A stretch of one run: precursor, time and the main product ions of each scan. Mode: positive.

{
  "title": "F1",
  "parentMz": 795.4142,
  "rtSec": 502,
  "productMz": [430.3882, 694.4732, 795.4163],
  "intensity": [57, 60, 999]
}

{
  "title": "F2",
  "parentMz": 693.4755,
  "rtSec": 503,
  "productMz": [693.4747],
  "intensity": [999]
}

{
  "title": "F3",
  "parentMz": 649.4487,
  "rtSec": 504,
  "productMz": [649.4492],
  "intensity": [999]
}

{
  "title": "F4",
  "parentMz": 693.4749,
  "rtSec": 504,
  "productMz": [283.2651, 693.4749],
  "intensity": [17, 999]
}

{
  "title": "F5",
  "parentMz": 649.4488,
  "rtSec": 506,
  "productMz": [311.2589, 649.4482],
  "intensity": [13, 999]
}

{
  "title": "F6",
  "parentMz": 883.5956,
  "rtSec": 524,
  "productMz": [383.1899, 883.5974],
  "intensity": [44, 999]
}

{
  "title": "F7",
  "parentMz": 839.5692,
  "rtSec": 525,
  "productMz": [835.6124, 839.5667],
  "intensity": [24, 999]
}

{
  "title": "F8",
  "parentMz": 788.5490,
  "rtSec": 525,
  "productMz": [133.0872, 177.1146, 184.0699, 308.2946, 309.2963, 788.5482],
  "intensity": [58, 97, 53, 60, 99, 999]
}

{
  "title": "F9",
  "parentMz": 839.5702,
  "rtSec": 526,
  "productMz": [133.0863, 839.5707],
  "intensity": [26, 999]
}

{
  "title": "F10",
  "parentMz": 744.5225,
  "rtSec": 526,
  "productMz": [133.0889, 177.1127, 308.2953, 309.2973, 383.1859, 384.1893, 385.1785, 744.5217],
  "intensity": [67, 39, 40, 49, 124, 33, 43, 999]
}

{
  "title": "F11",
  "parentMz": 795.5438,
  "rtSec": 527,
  "productMz": [425.2150, 795.5421],
  "intensity": [22, 999]
}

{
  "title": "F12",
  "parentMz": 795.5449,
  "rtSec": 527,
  "productMz": [383.1863, 425.2136, 795.5443],
  "intensity": [12, 10, 999]
}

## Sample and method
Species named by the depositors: Homo sapiens
Instrument: maXis
Sample: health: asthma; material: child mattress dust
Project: Mattress Dust
Repository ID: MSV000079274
